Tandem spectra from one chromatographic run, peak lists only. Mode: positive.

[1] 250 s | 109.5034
62.928 (779), 64.927 (274), 65.039 (106), 67.053 (275), 69.069 (171), 70.065 (999), 71.048 (177), 71.085 (149), 73.028 (292), 77.038 (422), 79.054 (271), 81.069 (223), 87.043 (216), 88.075 (406), 89.059 (455), 91.054 (272), 95.085 (119), 105.069 (138)

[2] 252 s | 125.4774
62.929 (999), 64.927 (373), 67.054 (343), 69.070 (180), 70.065 (795), 71.049 (274), 71.084 (178), 73.028 (279), 77.038 (312), 79.054 (300), 81.070 (239), 87.044 (144), 88.075 (334), 89.059 (577), 91.053 (230), 93.069 (215), 95.086 (176), 105.069 (152)

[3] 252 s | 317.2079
62.928 (999), 64.927 (406), 65.038 (191), 67.054 (393), 69.069 (226), 70.065 (977), 71.049 (226), 71.085 (216), 73.028 (464), 77.038 (432), 79.053 (222), 87.043 (255), 88.075 (312), 89.059 (557), 91.054 (383), 93.068 (253), 105.070 (210), 133.085 (229)

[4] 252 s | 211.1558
62.928 (999), 64.927 (374), 67.053 (413), 69.069 (203), 70.065 (622), 71.049 (243), 71.086 (135), 73.028 (372), 77.038 (440), 79.053 (300), 81.069 (226), 87.043 (281), 88.075 (253), 89.059 (612), 91.054 (314), 95.084 (193), 105.069 (139), 133.085 (167)

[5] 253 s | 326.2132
62.928 (999), 64.927 (399), 67.053 (268), 69.069 (165), 70.065 (590), 71.049 (187), 73.028 (298), 77.038 (329), 79.054 (311), 81.069 (218), 87.044 (306), 88.075 (187), 89.059 (632), 91.053 (324), 93.069 (236), 95.084 (209), 105.068 (163), 133.084 (159)

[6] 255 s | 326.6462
62.928 (999), 64.927 (431), 67.053 (525), 69.069 (263), 70.065 (619), 71.049 (247), 73.028 (354), 77.038 (421), 79.054 (431), 81.069 (281), 87.044 (353), 88.075 (234), 89.059 (743), 91.053 (232), 93.069 (239), 95.084 (262), 105.068 (165), 133.085 (195)

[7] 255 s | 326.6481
62.929 (999), 64.927 (398), 65.038 (208), 67.053 (299), 69.069 (220), 70.065 (586), 71.048 (184), 73.028 (406), 77.037 (401), 79.054 (212), 81.069 (259), 87.043 (239), 88.075 (221), 89.059 (788), 91.054 (321), 93.069 (243), 107.085 (250), 133.087 (278)

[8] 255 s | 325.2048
62.928 (999), 64.926 (365), 65.039 (172), 67.054 (325), 69.069 (216), 70.065 (599), 71.049 (248), 73.028 (393), 77.038 (353), 80.052 (204), 81.069 (210), 87.043 (328), 88.075 (211), 89.059 (693), 91.054 (260), 93.069 (191), 95.084 (212), 119.085 (181)

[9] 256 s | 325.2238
62.928 (999), 64.926 (374), 65.038 (250), 67.054 (535), 69.069 (252), 70.064 (505), 71.049 (336), 73.028 (368), 77.038 (415), 79.054 (231), 80.052 (208), 81.069 (249), 83.085 (191), 87.043 (385), 89.059 (767), 91.054 (374), 93.069 (228), 95.084 (253)

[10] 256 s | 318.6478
62.928 (999), 64.926 (458), 67.054 (303), 69.069 (172), 70.065 (586), 71.049 (247), 73.027 (412), 77.038 (473), 79.054 (225), 81.069 (190), 87.044 (356), 89.059 (748), 91.054 (397), 93.069 (202), 95.085 (173), 105.069 (197), 107.084 (239), 133.085 (251)

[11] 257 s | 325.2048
62.929 (999), 64.927 (490), 67.054 (379), 69.069 (229), 70.065 (455), 71.048 (234), 71.085 (194), 73.028 (323), 77.038 (346), 79.054 (330), 81.069 (259), 87.043 (408), 89.059 (742), 91.053 (254), 93.068 (207), 95.085 (293), 107.085 (197), 133.085 (248)

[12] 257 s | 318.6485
62.928 (999), 64.926 (463), 67.054 (356), 69.069 (296), 70.065 (498), 71.048 (297), 73.028 (313), 77.038 (450), 79.054 (338), 81.069 (233), 87.043 (307), 88.075 (189), 89.059 (795), 91.054 (370), 95.085 (218), 113.059 (151), 133.084 (217), 135.116 (168)

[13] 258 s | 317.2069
62.928 (999), 64.927 (437), 67.054 (415), 69.069 (222), 70.065 (445), 71.049 (328), 73.028 (230), 77.038 (474), 79.053 (248), 81.069 (291), 87.043 (400), 89.059 (906), 91.053 (327), 93.069 (247), 95.084 (285), 105.069 (189), 107.084 (225), 133.086 (229)

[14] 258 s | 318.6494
62.928 (999), 64.927 (404), 67.054 (385), 69.069 (214), 70.065 (406), 71.049 (206), 73.028 (233), 77.038 (384), 79.053 (308), 81.069 (186), 87.044 (237), 88.075 (168), 89.059 (660), 91.053 (252), 93.069 (230), 95.085 (236), 133.086 (194), 135.116 (167)

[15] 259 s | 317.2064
62.928 (999), 64.926 (412), 67.054 (284), 69.069 (176), 70.065 (352), 71.049 (305), 73.028 (222), 77.038 (350), 79.054 (245), 81.070 (265), 87.043 (426), 89.059 (895), 91.053 (325), 93.069 (214), 95.084 (188), 107.084 (203), 133.086 (265), 135.115 (179)

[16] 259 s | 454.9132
62.928 (999), 64.927 (536), 67.054 (360), 69.069 (300), 70.065 (499), 71.049 (282), 73.028 (313), 77.038 (365), 79.054 (204), 81.069 (306), 87.044 (357), 88.075 (195), 89.059 (851), 91.053 (260), 93.069 (274), 95.085 (216), 107.085 (256), 133.086 (292)

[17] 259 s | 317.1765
62.922 (999), 64.920 (476), 67.047 (380), 69.062 (225), 70.057 (422), 71.042 (267), 73.021 (427), 77.030 (428), 79.046 (236), 81.061 (219), 87.035 (333), 88.066 (173), 89.051 (781), 91.045 (392), 93.059 (227), 95.075 (320), 107.074 (269), 133.073 (241)

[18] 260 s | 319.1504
62.928 (984), 64.926 (333), 67.053 (384), 69.069 (247), 70.064 (376), 71.048 (274), 73.028 (228), 77.038 (409), 79.053 (361), 81.069 (247), 87.043 (344), 89.059 (999), 91.053 (356), 93.069 (214), 95.085 (213), 105.069 (202), 107.085 (250), 133.085 (263)

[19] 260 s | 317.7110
62.928 (929), 64.926 (341), 67.053 (420), 69.070 (338), 70.065 (413), 71.049 (325), 73.028 (269), 77.039 (395), 79.053 (267), 80.053 (173), 81.070 (247), 87.044 (262), 89.059 (999), 91.053 (357), 93.069 (295), 107.085 (218), 133.086 (219), 135.116 (213)

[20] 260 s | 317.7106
62.928 (999), 64.927 (380), 67.054 (310), 69.070 (247), 70.065 (539), 71.048 (299), 73.028 (271), 77.038 (434), 79.053 (249), 81.068 (207), 87.043 (395), 88.075 (190), 89.059 (831), 91.054 (313), 93.068 (218), 95.085 (227), 107.085 (169), 133.085 (239)

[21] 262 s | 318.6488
62.929 (999), 64.926 (385), 67.054 (350), 69.070 (182), 70.065 (381), 71.049 (334), 73.028 (318), 77.038 (447), 79.054 (300), 81.069 (260), 87.043 (305), 89.059 (883), 91.054 (232), 93.069 (255), 95.084 (233), 107.085 (249), 113.058 (132), 133.085 (274)

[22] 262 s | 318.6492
62.928 (999), 64.927 (388), 67.054 (405), 69.069 (210), 70.064 (343), 71.049 (230), 73.028 (286), 77.038 (362), 79.053 (230), 81.069 (237), 87.043 (260), 89.059 (816), 91.054 (242), 95.084 (192), 107.085 (195), 109.100 (193), 133.085 (213), 135.116 (193)

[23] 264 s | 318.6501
62.929 (999), 64.926 (445), 67.054 (370), 69.069 (312), 70.065 (393), 71.049 (223), 73.028 (273), 77.038 (427), 79.054 (304), 80.053 (242), 81.069 (189), 87.043 (218), 89.059 (859), 91.054 (292), 93.069 (274), 95.085 (195), 123.080 (158), 133.086 (214)

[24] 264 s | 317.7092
62.928 (999), 64.927 (406), 67.053 (406), 69.069 (246), 70.065 (391), 71.049 (293), 71.085 (176), 73.028 (336), 77.038 (385), 79.054 (232), 80.052 (247), 81.069 (252), 87.043 (297), 89.059 (937), 91.053 (347), 93.069 (236), 107.084 (174), 133.086 (293)

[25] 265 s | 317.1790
62.923 (999), 64.921 (410), 67.048 (335), 69.063 (167), 70.059 (403), 71.043 (276), 73.021 (248), 77.031 (331), 79.047 (303), 81.063 (210), 87.036 (312), 89.051 (807), 91.045 (231), 93.060 (231), 95.076 (242), 97.056 (165), 105.059 (134), 133.074 (223)

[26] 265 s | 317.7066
62.928 (999), 64.927 (382), 67.054 (351), 69.069 (217), 70.064 (342), 71.048 (282), 73.027 (253), 77.039 (397), 79.054 (252), 80.053 (167), 81.069 (252), 87.043 (305), 88.075 (183), 89.059 (829), 91.053 (256), 93.069 (218), 95.084 (173), 133.085 (258)

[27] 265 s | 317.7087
62.928 (999), 64.927 (409), 65.038 (148), 67.053 (350), 69.069 (288), 70.064 (356), 71.048 (295), 73.028 (248), 77.038 (365), 79.054 (239), 80.052 (160), 81.068 (218), 87.043 (257), 89.059 (707), 91.053 (262), 93.069 (199), 95.084 (183), 133.085 (254)

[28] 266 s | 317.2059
62.929 (999), 64.927 (349), 65.038 (201), 67.053 (437), 69.069 (210), 70.065 (330), 71.048 (281), 73.028 (275), 77.038 (360), 79.054 (212), 80.055 (248), 81.069 (251), 87.043 (381), 89.059 (887), 91.053 (313), 93.069 (200), 107.084 (234), 133.085 (246)

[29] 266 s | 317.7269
62.928 (999), 64.927 (403), 65.038 (176), 67.054 (323), 69.069 (242), 70.065 (314), 71.048 (280), 73.028 (263), 77.038 (513), 79.053 (310), 81.069 (202), 87.044 (379), 89.059 (995), 91.054 (263), 95.084 (188), 107.084 (196), 113.059 (176), 133.086 (280)

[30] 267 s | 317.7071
62.929 (999), 64.927 (384), 67.054 (359), 69.069 (254), 70.065 (390), 71.048 (439), 73.027 (303), 77.038 (463), 79.054 (251), 81.069 (223), 87.043 (290), 89.059 (648), 91.053 (273), 93.069 (189), 95.085 (159), 105.069 (180), 113.059 (192), 133.085 (321)

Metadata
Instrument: 6540 Q-TOF LC/MS
Preparation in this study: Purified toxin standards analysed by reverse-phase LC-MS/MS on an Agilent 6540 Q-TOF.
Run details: material: azaspiracid AZA-33; run type: standard
Study: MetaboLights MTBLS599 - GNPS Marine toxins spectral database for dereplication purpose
